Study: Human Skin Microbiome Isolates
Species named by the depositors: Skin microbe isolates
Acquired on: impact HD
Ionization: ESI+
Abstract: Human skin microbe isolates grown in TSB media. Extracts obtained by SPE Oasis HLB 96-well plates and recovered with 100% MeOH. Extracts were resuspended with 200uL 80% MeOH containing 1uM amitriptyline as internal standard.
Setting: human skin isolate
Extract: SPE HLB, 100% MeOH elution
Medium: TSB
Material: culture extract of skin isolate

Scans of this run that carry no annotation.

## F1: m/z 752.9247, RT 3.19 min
mz;Abundance [%]
215.1212;100.0
653.3632;37.8
344.1730;30.2
453.2411;30.0
340.1526;29.3
638.3513;24.2
226.1015;17.8
654.3640;16.9
588.3018;15.7
635.3518;14.8

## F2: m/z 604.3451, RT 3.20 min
mz;Abundance [%]
166.0384;100.0
183.1283;67.1
279.1321;64.2
211.1256;60.3
229.1377;50.3
326.1969;28.8
251.1353;22.9
376.1900;21.5
261.1190;20.4
249.1196;19.0

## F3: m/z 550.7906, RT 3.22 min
mz;Abundance [%]
230.0967;100.0
337.2137;36.9
365.2101;26.1
136.0496;19.6
235.1275;17.1
183.1283;14.6
213.0688;14.6
217.1156;13.1
155.0577;12.9
231.0997;12.8

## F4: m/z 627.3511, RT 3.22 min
mz;Abundance [%]
229.1378;100.0
383.2213;71.5
360.1830;34.7
286.1639;33.1
155.0577;25.5
326.1970;23.0
217.1158;21.9
263.1251;20.1
627.3506;19.4
245.1126;18.6

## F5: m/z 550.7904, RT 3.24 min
mz;Abundance [%]
230.0968;100.0
337.2139;36.8
365.2102;26.2
136.0496;19.9
235.1277;17.1
183.1286;15.7
213.0688;15.2
155.0578;13.9
217.1158;13.6
231.0997;13.1

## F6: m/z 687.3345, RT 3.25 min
mz;Abundance [%]
229.1379;100.0
685.3684;37.0
440.2448;20.5
212.0848;17.0
217.0641;16.7
230.1409;14.1
534.2172;13.3
288.1060;7.9
70.0292;7.6
282.0742;6.9

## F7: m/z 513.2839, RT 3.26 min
mz;Abundance [%]
245.0984;100.0
455.2608;32.1
171.1270;31.1
342.1718;28.6
246.1017;14.4
472.2880;14.4
427.2651;14.4
217.1157;13.8
120.0527;12.8
70.0292;12.1

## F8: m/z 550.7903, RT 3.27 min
mz;Abundance [%]
230.0968;100.0
337.2139;37.4
365.2097;25.5
136.0496;21.4
235.1279;18.1
183.1282;17.7
213.0687;15.4
155.0576;14.9
217.1156;14.6
231.0994;12.4

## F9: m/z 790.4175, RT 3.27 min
mz;Abundance [%]
383.2217;100.0
790.4173;90.7
229.1380;57.9
286.1636;26.1
384.2249;22.1
261.1089;20.4
530.2956;16.4
233.1123;14.9
155.0576;10.4
408.1855;9.0

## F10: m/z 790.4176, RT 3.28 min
mz;Abundance [%]
383.2218;100.0
790.4172;90.5
229.1380;57.8
286.1639;26.3
384.2250;21.7
261.1093;19.5
530.2958;16.3
233.1121;16.1
155.0579;11.1
408.1853;9.2

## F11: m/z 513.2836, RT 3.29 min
mz;Abundance [%]
245.0993;100.0
455.2606;38.8
342.1722;33.9
171.1273;32.6
70.0292;22.9
227.0858;20.7
120.0526;19.8
229.1375;19.8
217.1158;19.7
427.2663;16.3

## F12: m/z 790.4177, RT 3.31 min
mz;Abundance [%]
383.2216;100.0
790.4169;82.8
229.1381;65.1
286.1635;29.3
261.1090;21.9
384.2245;21.8
233.1121;17.3
530.2952;15.6
155.0578;12.9
120.0526;9.7

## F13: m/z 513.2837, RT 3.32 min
mz;Abundance [%]
283.1160;100.0
245.0988;48.5
116.0420;27.8
70.0291;27.1
255.1187;16.1
455.2606;14.2
171.1271;14.2
342.1726;14.0
284.1198;13.6
229.1384;13.2

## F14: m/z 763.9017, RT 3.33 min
mz;Abundance [%]
244.1135;100.0
245.1154;16.8
656.3259;15.2
147.0516;12.9
365.2102;9.8
337.2140;8.3
217.1157;5.7
609.3392;5.6
657.3286;5.5
263.1246;5.0

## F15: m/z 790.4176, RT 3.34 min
mz;Abundance [%]
383.2216;100.0
229.1379;72.6
790.4172;66.7
286.1634;26.5
384.2245;21.9
261.1093;21.0
244.1141;16.9
233.1125;15.8
530.2952;15.7
155.0575;13.7

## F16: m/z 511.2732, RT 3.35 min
mz;Abundance [%]
283.1159;100.0
70.0291;92.2
245.1017;90.9
217.1162;54.2
116.0417;52.1
342.1725;42.4
120.0528;41.7
171.1269;37.4
226.1022;35.4
215.1203;33.3

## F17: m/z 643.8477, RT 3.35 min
mz;Abundance [%]
344.1721;100.0
583.3238;66.1
319.2023;62.7
211.1261;58.5
227.0860;56.2
326.1969;47.1
183.1287;36.4
229.1377;33.2
321.1449;33.0
455.2601;32.6

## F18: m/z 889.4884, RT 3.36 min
mz;Abundance [%]
383.2219;100.0
627.3514;38.8
229.1380;28.1
889.4879;25.4
384.2249;21.4
628.3542;14.9
286.1638;11.7
245.1130;10.5
217.1158;9.6
263.1250;9.0

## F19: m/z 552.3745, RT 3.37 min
mz;Abundance [%]
229.1379;100.0
211.1258;48.3
183.1284;38.0
230.1410;14.4
324.2175;9.5
70.0292;9.4
552.3738;8.5
212.1291;7.1
86.0634;5.9
184.1313;4.8

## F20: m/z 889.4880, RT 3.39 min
mz;Abundance [%]
383.2217;100.0
627.3510;38.0
229.1380;28.9
889.4880;23.8
384.2248;21.2
628.3542;14.4
286.1637;12.1
245.1129;10.3
217.1156;9.7
263.1249;9.1

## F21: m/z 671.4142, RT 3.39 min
mz;Abundance [%]
473.2721;100.0
474.2753;30.8
376.2155;21.2
245.1131;11.8
217.1158;9.4
279.1576;9.0
360.1835;8.4
120.0526;5.8
377.2189;5.1
475.2775;5.0

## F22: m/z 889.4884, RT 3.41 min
mz;Abundance [%]
383.2217;100.0
627.3507;35.3
229.1379;27.8
889.4871;21.4
384.2249;20.7
628.3538;13.2
286.1636;11.5
245.1128;9.9
217.1158;9.5
263.1250;8.8

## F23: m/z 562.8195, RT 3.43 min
mz;Abundance [%]
344.1718;100.0
171.1269;82.7
227.0856;82.4
455.2612;70.9
199.0882;58.7
342.1716;50.3
245.1113;38.0
199.1246;34.8
472.2878;32.0
229.1015;29.9

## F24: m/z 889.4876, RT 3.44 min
mz;Abundance [%]
383.2215;100.0
627.3506;34.1
229.1380;30.8
384.2246;20.5
889.4867;19.5
628.3536;12.0
286.1636;11.9
245.1126;10.4
217.1158;9.9
263.1252;8.9

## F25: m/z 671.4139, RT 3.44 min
mz;Abundance [%]
473.2719;100.0
474.2750;32.4
376.2152;21.5
245.1125;13.5
217.1158;10.0
360.1831;10.0
279.1571;9.4
120.0526;5.7
342.1721;5.2
475.2770;4.7

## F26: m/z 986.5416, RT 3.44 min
mz;Abundance [%]
480.2779;100.0
365.2100;54.5
986.5400;54.3
724.4053;32.7
337.2139;28.1
481.2819;24.5
383.2212;21.1
725.4087;13.2
627.3506;12.8
366.2130;11.6

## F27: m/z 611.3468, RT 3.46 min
mz;Abundance [%]
245.0976;100.0
583.3227;20.7
296.1843;20.6
197.1087;16.6
342.1720;12.5
246.1014;12.1
455.2607;12.1
395.2588;10.3
169.1110;9.0
201.1039;8.1

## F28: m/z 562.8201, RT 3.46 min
mz;Abundance [%]
344.1717;100.0
227.0854;80.6
171.1269;76.1
455.2597;66.2
199.0882;53.6
342.1721;47.9
245.1112;39.2
244.1131;35.3
229.1012;33.2
472.2867;32.7

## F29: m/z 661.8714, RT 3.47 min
mz;Abundance [%]
245.0975;100.0
229.1377;28.5
583.3226;20.4
496.3091;16.2
397.2375;15.0
244.1125;14.4
383.2207;13.2
298.1646;12.6
246.1008;12.5
230.0960;11.2

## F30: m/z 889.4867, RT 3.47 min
mz;Abundance [%]
383.2212;100.0
229.1376;42.0
627.3508;32.4
889.4858;19.3
384.2236;18.5
245.1111;13.0
628.3533;11.9
286.1635;11.8
244.1138;10.9
217.1151;10.3
